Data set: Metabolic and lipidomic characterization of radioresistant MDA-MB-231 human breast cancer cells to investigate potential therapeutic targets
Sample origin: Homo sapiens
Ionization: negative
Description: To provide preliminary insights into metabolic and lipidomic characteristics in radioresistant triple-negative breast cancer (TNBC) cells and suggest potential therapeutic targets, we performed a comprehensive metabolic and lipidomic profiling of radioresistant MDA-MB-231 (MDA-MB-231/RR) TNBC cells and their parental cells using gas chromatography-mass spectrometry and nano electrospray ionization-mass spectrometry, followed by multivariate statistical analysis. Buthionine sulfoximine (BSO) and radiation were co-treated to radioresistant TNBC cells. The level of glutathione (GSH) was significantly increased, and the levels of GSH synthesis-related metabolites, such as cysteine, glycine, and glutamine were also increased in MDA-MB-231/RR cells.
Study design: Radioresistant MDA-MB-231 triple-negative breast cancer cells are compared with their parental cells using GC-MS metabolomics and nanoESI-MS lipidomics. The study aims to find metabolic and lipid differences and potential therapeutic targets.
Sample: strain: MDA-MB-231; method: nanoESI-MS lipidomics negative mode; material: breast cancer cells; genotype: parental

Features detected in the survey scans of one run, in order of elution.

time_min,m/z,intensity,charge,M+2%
0.93,632.9,3.0e3,-,-
0.93,1086.7,2.3e3,-,-
0.93,831.4,2.0e3,-,-
0.93,719.6,2.4e3,-,-
0.93,567.7,2.2e3,-,-
0.93,642.1,2.0e3,-,-
0.93,601.1,1.9e3,-,-
0.93,616.2,4.7e3,-,-
0.93,580.2,3.6e3,-,-
0.93,758.3,3.3e3,-,-
0.93,632.6,2.2e3,-,-
0.93,1068.5,2.2e3,-,-
0.93,1067.6,1.8e3,-,-
0.93,612.4,4.6e3,-,-
0.93,567.9,4.3e3,-,-
0.93,510.6,2.3e3,-,-
0.93,722.7,2.1e3,1,-
0.93,857.5,2.1e3,-,-
0.93,625.6,2.0e3,-,-
0.94,596.3,4.7e3,-,-
0.94,761.5,4.4e3,-,-
0.94,757.9,3.3e3,-,-
0.94,810.0,2.8e3,-,-
0.94,837.6,2.2e3,-,-
0.94,1064.1,1.9e3,-,-
0.94,1060.7,1.9e3,-,-
0.94,621.2,1.9e3,-,-
0.94,844.4,1.8e3,1,-
0.94,595.2,4.8e3,-,-
0.94,590.0,3.6e3,-,-
0.94,883.6,3.0e3,1,-
0.94,1068.7,1.9e3,-,-
0.94,732.4,1.9e3,-,-
0.94,1040.4,2.4e3,-,-
0.94,835.1,2.3e3,-,-
0.94,569.2,2.3e3,-,-
0.94,773.6,2.0e3,-,-
0.94,614.0,3.5e3,-,-
0.94,540.2,3.2e3,-,-
0.94,552.2,3.0e3,-,-
0.94,833.7,2.7e3,-,-
0.94,630.9,2.3e3,-,-
0.94,622.2,2.2e3,-,-
0.94,792.5,2.2e3,1,-
0.94,628.3,1.9e3,-,-
0.94,757.3,1.8e3,-,-
0.95,789.3,4.6e3,1,-
0.95,863.7,4.3e3,-,-
0.95,888.6,3.9e3,-,-
0.95,550.2,3.4e3,-,-
0.95,557.9,2.5e3,-,-
0.95,776.6,2.3e3,-,-
0.95,844.5,2.1e3,-,-
0.95,1062.4,2.0e3,-,-
0.95,835.6,4.4e3,-,-
0.95,560.5,3.5e3,-,-
0.95,537.8,3.5e3,-,-
0.95,579.1,3.0e3,-,-
0.95,580.9,2.9e3,-,-
0.95,618.1,2.6e3,-,-
0.95,549.1,2.4e3,-,-
0.95,806.6,2.2e3,-,-
0.95,787.8,4.7e3,-,-
0.95,886.7,4.4e3,-,-
0.95,1066.7,2.5e3,-,-
0.95,762.4,2.4e3,-,-
0.95,774.6,2.1e3,-,-
0.95,762.3,2.1e3,-,-
0.95,507.2,2.0e3,-,-
0.95,611.0,4.6e3,-,-
0.95,559.3,4.6e3,-,-
0.95,749.6,2.8e3,1,-
0.95,838.5,2.1e3,-,-
0.95,550.9,1.9e3,-,-
0.95,634.9,1.9e3,-,-
0.95,484.1,1.8e3,-,-
0.95,835.8,3.2e3,-,-
0.95,718.8,2.9e3,-,-
0.95,617.1,2.8e3,-,-
0.95,557.6,2.1e3,-,-
0.95,783.4,2.1e3,-,-
0.95,1068.3,2.0e3,-,-
0.96,539.0,4.7e3,-,-
0.96,609.9,4.6e3,-,-
0.96,759.8,4.4e3,-,-
0.96,509.3,4.0e3,-,-
0.96,567.3,3.6e3,-,-
0.96,640.5,2.0e3,-,-
0.96,1061.7,1.9e3,-,-
0.96,566.6,4.6e3,-,-
0.96,511.2,4.4e3,-,-
0.96,774.4,2.2e3,-,-
0.96,775.6,2.2e3,-,-
0.96,806.2,2.1e3,-,-
0.96,592.8,2.1e3,-,-
0.96,648.3,2.0e3,-,-
0.96,637.1,1.8e3,-,-
0.96,812.3,1.8e3,-,-
0.96,807.9,4.2e3,1,-
0.96,551.1,3.1e3,-,-
